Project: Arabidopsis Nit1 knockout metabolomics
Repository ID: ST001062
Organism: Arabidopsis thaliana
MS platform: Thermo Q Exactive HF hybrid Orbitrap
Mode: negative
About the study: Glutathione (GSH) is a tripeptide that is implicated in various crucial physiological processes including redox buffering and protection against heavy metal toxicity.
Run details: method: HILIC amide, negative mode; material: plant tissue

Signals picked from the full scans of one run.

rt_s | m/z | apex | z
82 | 115.0025 | 3.3e6 | 1
82 | 304.0829 | 2.7e6 | 1
82 | 117.0182 | 2.5e6 | -
82 | 237.9937 | 2.0e6 | -
82 | 314.0132 | 2.0e6 | 1
82 | 99.0075 | 1.9e6 | -
82 | 207.0117 | 1.2e6 | -
82 | 187.0242 | 1.2e6 | -
82 | 240.0191 | 9.7e5 | -
82 | 145.0132 | 8.4e5 | -
82 | 217.0615 | 7.3e5 | -
82 | 111.0076 | 7.1e5 | -
82 | 388.0444 | 6.8e5 | -
82 | 142.9976 | 6.6e5 | -
82 | 281.1066 | 6.3e5 | -
82 | 153.0660 | 5.8e5 | -
82 | 313.0568 | 5.7e5 | -
82 | 112.9868 | 5.2e5 | -
82 | 157.0133 | 5.2e5 | -
82 | 253.0466 | 5.1e5 | -
82 | 185.0271 | 4.6e5 | -
82 | 419.0419 | 4.2e5 | -
82 | 84.0078 | 3.9e5 | -
82 | 261.9804 | 3.8e5 | -
82 | 71.0125 | 3.8e5 | -
82 | 154.9977 | 3.4e5 | -
82 | 367.0784 | 3.9e6 | 1
82 | 244.0615 | 3.7e6 | 1
82 | 340.0595 | 2.8e6 | 1
82 | 288.9994 | 2.2e6 | -
82 | 429.1040 | 2.0e6 | -
82 | 389.1246 | 1.9e6 | 1
82 | 419.1352 | 1.7e6 | 1
82 | 95.0238 | 1.4e6 | -
82 | 383.0987 | 1.3e6 | -
82 | 446.0944 | 1.3e6 | -
82 | 297.1379 | 1.3e6 | 1
82 | 281.1395 | 1.0e6 | -
82 | 172.0971 | 1.0e6 | -
82 | 210.0083 | 9.6e5 | -
82 | 116.0494 | 8.2e5 | -
82 | 373.0205 | 3.7e5 | -
82 | 290.9954 | 3.0e5 | -
83 | 274.9838 | 2.3e6 | -
83 | 245.0302 | 1.7e6 | 1
83 | 207.0506 | 1.6e6 | 1
83 | 144.0292 | 6.4e5 | -
83 | 403.0463 | 6.1e5 | -
83 | 179.0455 | 4.9e5 | -
83 | 161.0446 | 4.8e5 | -
83 | 143.0339 | 4.2e5 | -
83 | 251.0409 | 3.9e5 | -
83 | 197.0217 | 3.6e5 | -
83 | 257.0670 | 2.8e5 | -
83 | 205.0349 | 4.3e6 | 1
83 | 128.9818 | 1.9e6 | -
83 | 743.4882 | 1.3e6 | 1
83 | 308.0625 | 1.2e6 | 1
83 | 281.0435 | 7.6e5 | -
83 | 745.5030 | 4.9e5 | 1
83 | 204.0509 | 4.1e5 | -
83 | 146.9376 | 3.7e5 | -
84 | 91.0024 | 1.8e6 | -
84 | 741.4730 | 1.6e6 | 1
84 | 749.5352 | 3.4e5 | 1
85 | 132.8668 | 1.1e6 | -
85 | 418.0994 | 9.6e5 | 1
85 | 231.9315 | 9.0e5 | -
85 | 308.0262 | 8.9e5 | 1
85 | 111.0076 | 8.0e5 | 1
85 | 281.0071 | 5.2e5 | -
85 | 295.0823 | 4.7e5 | 1
85 | 401.1092 | 4.6e5 | 1
85 | 719.4884 | 4.5e5 | 1
85 | 654.1687 | 4.4e5 | 1
85 | 65.6862 | 3.3e5 | -
85 | 254.9817 | 2.6e6 | 1
85 | 101.0232 | 1.2e6 | 1
85 | 415.0490 | 5.3e5 | 1
85 | 352.0532 | 4.8e5 | 1
85 | 391.0805 | 4.6e5 | 1
85 | 320.0624 | 3.9e5 | 1
85 | 293.0435 | 3.2e5 | -
86 | 61.9870 | 4.5e6 | -
86 | 231.0145 | 4.5e5 | 1
86 | 73.0282 | 4.0e5 | -
86 | 142.9976 | 3.8e6 | 1
86 | 173.0084 | 3.4e6 | 1
86 | 99.0075 | 9.3e5 | -
86 | 112.9868 | 6.4e5 | 1
86 | 279.0107 | 5.4e5 | 1
86 | 236.0047 | 5.1e5 | 1
87 | 98.0235 | 1.0e6 | 1
87 | 277.1229 | 9.0e5 | 1
87 | 251.9917 | 8.3e5 | 1
87 | 313.0997 | 7.4e5 | 1
87 | 216.0146 | 6.9e5 | 1
87 | 340.1185 | 6.1e5 | 1
87 | 165.0219 | 3.9e5 | 1
87 | 239.0309 | 1.7e6 | 1
87 | 116.9274 | 7.2e5 | -
87 | 160.8411 | 6.8e5 | -
87 | 302.0268 | 6.4e5 | 1
89 | 116.9274 | 7.4e5 | -
89 | 115.9196 | 6.9e5 | -
89 | 101.9325 | 2.9e5 | 1
90 | 100.9324 | 2.6e6 | -
90 | 112.9849 | 6.4e5 | -
90 | 117.0546 | 4.6e6 | 1
90 | 111.0440 | 4.1e6 | 1
90 | 61.9870 | 3.5e6 | -
90 | 144.9224 | 7.6e5 | -
90 | 223.0221 | 3.1e5 | 1
90 | 138.0550 | 2.8e5 | 1
91 | 178.0358 | 2.9e6 | 1
91 | 255.8222 | 7.6e5 | -
91 | 144.0445 | 5.4e5 | 1
91 | 257.8193 | 6.8e5 | -
91 | 157.0497 | 5.9e5 | 1
92 | 91.0024 | 1.7e6 | -
92 | 144.0445 | 8.7e5 | 1
92 | 208.9854 | 6.0e5 | -
92 | 165.0184 | 3.6e5 | 1
92 | 210.0083 | 4.6e5 | 1
92 | 173.0811 | 3.3e5 | 1
92 | 82.9529 | 1.3e6 | -
92 | 173.0196 | 6.1e5 | 1
92 | 83.0238 | 3.2e5 | -
93 | 137.0234 | 4.7e5 | 1
93 | 99.0439 | 4.7e5 | 1
93 | 143.0340 | 3.8e5 | 1
94 | 145.0497 | 4.8e5 | 1
94 | 139.0503 | 4.3e5 | -
94 | 61.9870 | 3.4e6 | -
94 | 161.0447 | 7.5e5 | 1
94 | 132.8668 | 7.2e5 | -
94 | 197.0217 | 3.0e5 | -
95 | 82.9529 | 1.7e6 | -
95 | 164.0201 | 7.3e5 | -
96 | 84.9500 | 7.4e5 | -
96 | 71.0125 | 4.5e5 | -
96 | 197.8074 | 1.3e6 | -
96 | 100.0028 | 4.3e5 | -
96 | 101.0232 | 4.2e5 | -
97 | 82.9529 | 2.7e6 | -
97 | 195.8104 | 1.0e6 | -
97 | 72.9918 | 6.4e5 | -
97 | 199.8045 | 6.3e5 | -
97 | 235.9967 | 4.3e5 | 1
97 | 99.0075 | 2.8e5 | -
97 | 184.0609 | 2.9e6 | 1
97 | 83.0238 | 1.0e6 | 1
97 | 226.0033 | 3.8e5 | 1
97 | 89.0232 | 2.8e5 | -
98 | 134.8642 | 2.7e6 | -
98 | 72.9918 | 3.8e5 | -
99 | 84.9499 | 1.1e6 | -
99 | 169.8332 | 8.5e5 | -
99 | 136.8618 | 2.6e6 | -
99 | 91.0024 | 1.7e6 | -
99 | 180.9228 | 1.1e6 | 1
99 | 232.7637 | 1.0e6 | -
99 | 234.7613 | 7.3e5 | -
99 | 230.7661 | 6.0e5 | -
99 | 155.8732 | 4.8e5 | -
99 | 108.9345 | 4.5e5 | -
99 | 138.8591 | 3.7e5 | -
99 | 100.9039 | 3.3e5 | -
99 | 223.7980 | 3.2e5 | 1
99 | 285.0189 | 3.1e5 | -
99 | 157.8712 | 2.9e5 | -
100 | 98.9056 | 8.0e5 | -
100 | 167.8359 | 7.1e5 | -
100 | 171.8308 | 4.2e5 | -
101 | 103.0389 | 4.7e6 | 1
101 | 175.0241 | 1.7e6 | 1
101 | 159.0654 | 1.2e6 | 1
101 | 186.1129 | 5.7e5 | 1
101 | 73.0282 | 5.2e5 | -
101 | 178.0172 | 4.1e5 | -
101 | 115.0025 | 2.3e6 | 1
101 | 267.0279 | 8.1e5 | 1
101 | 297.1379 | 6.4e5 | 1
101 | 171.0114 | 3.3e5 | 1
102 | 137.0346 | 1.6e6 | 1
102 | 83.0238 | 6.7e5 | -
102 | 71.0125 | 4.6e5 | -
102 | 165.0297 | 3.9e5 | 1
103 | 207.0506 | 1.0e6 | 1
103 | 197.0217 | 2.8e5 | -
103 | 320.0777 | 6.4e5 | 1
103 | 211.9876 | 3.5e5 | -
103 | 260.0566 | 3.2e5 | 1
104 | 196.0246 | 1.3e6 | 1
104 | 61.9870 | 4.0e6 | -
105 | 132.8668 | 7.5e5 | -
105 | 84.9499 | 5.1e5 | -
106 | 61.9871 | 3.8e6 | -
106 | 115.9196 | 4.9e5 | -
107 | 100.9324 | 2.0e6 | -
107 | 257.8193 | 5.3e5 | -
107 | 323.1350 | 3.3e5 | 1
107 | 179.0554 | 3.0e5 | 1
107 | 61.9870 | 3.9e6 | -
109 | 223.0358 | 1.0e6 | 1
109 | 132.8668 | 6.9e5 | -
109 | 160.8411 | 6.5e5 | -
109 | 159.0290 | 1.0e6 | 1
109 | 255.8222 | 5.3e5 | -
109 | 111.0076 | 4.1e5 | 1
109 | 171.0655 | 3.6e5 | 1
109 | 237.0615 | 2.2e6 | -
109 | 227.0326 | 1.8e6 | -
109 | 229.0297 | 5.9e5 | 1
109 | 142.9976 | 5.7e5 | -
109 | 89.0232 | 3.1e5 | -
109 | 127.0026 | 2.9e5 | -
112 | 191.0555 | 1.1e6 | 1
112 | 132.8668 | 8.5e5 | -
112 | 99.0076 | 7.4e5 | 1
112 | 208.9855 | 6.4e5 | -
112 | 255.0278 | 4.1e5 | 1
112 | 110.9568 | 3.0e5 | -
112 | 61.9870 | 4.5e6 | -
112 | 219.0143 | 1.2e6 | 1
112 | 160.8411 | 6.7e5 | -
112 | 162.8382 | 6.6e5 | -
113 | 111.0076 | 5.0e5 | -
113 | 110.9746 | 1.2e6 | -
114 | 183.0059 | 2.4e6 | 1
114 | 299.0904 | 6.2e5 | 1
114 | 165.0185 | 6.0e5 | 1
114 | 551.1779 | 3.0e5 | 1
114 | 789.2630 | 3.0e5 | 1
114 | 129.0182 | 4.7e6 | 1
114 | 147.0289 | 2.9e6 | 1
114 | 193.0348 | 2.7e6 | 1
114 | 309.1194 | 2.2e6 | 1
114 | 415.1978 | 1.3e6 | 1
114 | 146.9649 | 1.1e6 | -
115 | 187.8604 | 8.9e5 | -
115 | 115.0025 | 7.0e5 | -
115 | 189.8574 | 5.4e5 | -
115 | 91.0024 | 1.7e6 | -
116 | 214.8796 | 1.9e6 | 1
116 | 132.8668 | 1.4e6 | -
116 | 162.9390 | 1.7e6 | -
116 | 432.1877 | 6.8e5 | 1
117 | 364.1154 | 3.1e6 | 1
117 | 301.1195 | 1.6e6 | 1
117 | 326.1094 | 1.4e6 | 1
117 | 248.9218 | 4.7e5 | 1
117 | 444.0789 | 3.2e5 | 1
117 | 223.8721 | 3.1e5 | -
117 | 210.0251 | 1.4e6 | -
117 | 294.0469 | 8.1e5 | 1
117 | 236.0047 | 7.3e5 | 1
117 | 221.8744 | 5.3e5 | -
119 | 852.2588 | 9.0e5 | 1
120 | 254.0154 | 4.9e5 | -
121 | 462.1445 | 3.1e5 | -
121 | 460.0737 | 3.1e5 | -
121 | 463.1463 | 2.1e6 | 1
121 | 134.8936 | 4.3e5 | -
121 | 155.8732 | 2.9e5 | -
122 | 145.0496 | 6.3e5 | -
123 | 360.0940 | 1.3e6 | 1
123 | 433.1912 | 1.5e6 | 1
123 | 415.1977 | 4.2e5 | -
125 | 151.0060 | 6.1e5 | -
125 | 164.9372 | 2.8e5 | -
125 | 282.9023 | 4.0e5 | -
125 | 62.5817 | 3.4e5 | -
126 | 431.1759 | 2.9e5 | -
126 | 345.0214 | 2.8e5 | -
127 | 446.1670 | 7.0e5 | -
127 | 62.3980 | 4.7e5 | -
127 | 430.1721 | 1.4e6 | -
127 | 446.1308 | 8.3e5 | -
127 | 62.5862 | 4.6e5 | -
128 | 416.1034 | 1.2e6 | 1
128 | 239.0925 | 4.5e5 | -
128 | 299.8924 | 4.6e5 | -
128 | 448.0136 | 4.5e5 | -
128 | 398.1094 | 3.2e5 | -
129 | 450.1881 | 4.5e6 | -
130 | 329.0879 | 5.2e5 | -
130 | 431.1924 | 4.0e6 | -
130 | 346.0781 | 4.0e6 | 1
130 | 112.0454 | 1.3e6 | -
130 | 61.3951 | 8.9e5 | -
130 | 112.0479 | 6.9e5 | -
130 | 112.2965 | 3.0e5 | -
131 | 162.9390 | 3.4e6 | -
131 | 147.0289 | 2.1e6 | -
131 | 451.1908 | 6.9e5 | -
131 | 303.8868 | 3.1e5 | -
131 | 587.2464 | 1.3e6 | -
131 | 103.9190 | 3.8e5 | -
132 | 588.2497 | 3.9e5 | -
133 | 186.9051 | 4.7e6 | -
133 | 159.8859 | 3.2e6 | -
133 | 248.8935 | 3.0e6 | -
133 | 188.9033 | 2.2e6 | -
133 | 161.8837 | 1.9e6 | -
133 | 250.8917 | 1.7e6 | -
133 | 359.0782 | 1.0e6 | -
133 | 89.0231 | 4.1e5 | -
133 | 163.8812 | 4.0e5 | -
133 | 174.0400 | 3.4e6 | -
133 | 420.1515 | 3.4e6 | 1
133 | 237.0363 | 1.9e6 | -
134 | 61.3960 | 9.2e5 | -
134 | 444.0784 | 5.3e5 | -
137 | 84.0078 | 1.0e6 | -
137 | 61.5806 | 7.8e5 | -
137 | 62.3974 | 7.3e5 | -
137 | 410.1667 | 5.9e5 | -
138 | 87.0075 | 1.6e6 | -
138 | 61.3974 | 9.0e5 | -
139 | 326.1094 | 5.1e5 | -
140 | 396.1050 | 4.1e6 | 1
140 | 448.1100 | 1.3e6 | -
140 | 61.3984 | 9.3e5 | -
140 | 175.0240 | 4.9e5 | -
142 | 304.0787 | 1.2e6 | -
142 | 182.0452 | 1.2e6 | -
142 | 162.9129 | 6.4e5 | -
143 | 424.1365 | 1.5e6 | -
143 | 446.1668 | 9.4e5 | -
143 | 293.1667 | 8.7e5 | -
143 | 200.0195 | 7.5e5 | -
143 | 412.0825 | 6.3e5 | -
143 | 381.0825 | 4.5e5 | -
144 | 61.3998 | 8.5e5 | -
144 | 124.9829 | 1.7e6 | -
144 | 399.1047 | 1.1e6 | -
146 | 61.7255 | 5.6e5 | -
146 | 360.0940 | 4.5e5 | -
147 | 480.1362 | 3.7e6 | -
147 | 263.0159 | 2.0e6 | -
149 | 61.7257 | 8.7e5 | -
149 | 62.2500 | 8.0e5 | -
149 | 432.1876 | 1.9e6 | -
149 | 481.1396 | 8.9e5 | -
150 | 506.1521 | 4.3e5 | -
150 | 425.0690 | 4.7e6 | -
150 | 175.0241 | 9.3e5 | -
151 | 61.3977 | 1.4e6 | -
151 | 61.5803 | 9.7e5 | -
151 | 62.3972 | 9.4e5 | -
151 | 254.0154 | 4.5e5 | -
151 | 62.5854 | 1.3e6 | -
151 | 213.9161 | 8.3e5 | -
153 | 346.0782 | 1.4e6 | -
153 | 426.0723 | 6.2e5 | -
153 | 247.8924 | 6.5e5 | -
153 | 103.9190 | 6.0e5 | -
153 | 304.2458 | 4.2e5 | -
153 | 112.0457 | 3.1e5 | -
154 | 62.5861 | 1.8e6 | -
154 | 61.3951 | 1.7e6 | -
155 | 415.0997 | 1.1e6 | -
155 | 286.8970 | 5.3e5 | -
156 | 303.8870 | 9.3e5 | -
156 | 432.1875 | 1.2e6 | -
156 | 195.0517 | 1.0e6 | -
157 | 164.9372 | 2.9e5 | -
158 | 61.5904 | 4.7e5 | -
158 | 61.3963 | 1.4e6 | -
159 | 420.1516 | 1.1e6 | -
159 | 61.5796 | 8.4e5 | -
159 | 116.9274 | 7.0e5 | -
159 | 197.9059 | 6.2e5 | -
160 | 362.0732 | 1.9e6 | -
161 | 149.9121 | 3.1e5 | -
161 | 61.5804 | 1.4e6 | -
161 | 62.3975 | 1.3e6 | -
162 | 61.3977 | 1.8e6 | -
163 | 265.9122 | 1.1e6 | -
163 | 324.0575 | 9.2e5 | -
163 | 282.9024 | 7.6e5 | -
163 | 149.9121 | 5.6e5 | -
163 | 254.0155 | 3.4e5 | -
164 | 449.1861 | 1.1e6 | -
164 | 396.1050 | 9.4e5 | -
164 | 231.9434 | 3.2e5 | -
165 | 286.8968 | 5.0e5 | -
166 | 61.3985 | 1.2e6 | -
166 | 446.1672 | 1.4e6 | -
166 | 464.1779 | 3.2e5 | -
167 | 242.8993 | 3.1e5 | -
170 | 415.0490 | 2.3e6 | -
170 | 103.9190 | 1.1e6 | -
171 | 61.7256 | 1.0e6 | -
171 | 62.2499 | 9.5e5 | -
172 | 408.0424 | 3.5e5 | -
172 | 182.0452 | 3.1e5 | -
173 | 385.1143 | 3.2e6 | 1
173 | 269.9066 | 2.3e6 | -
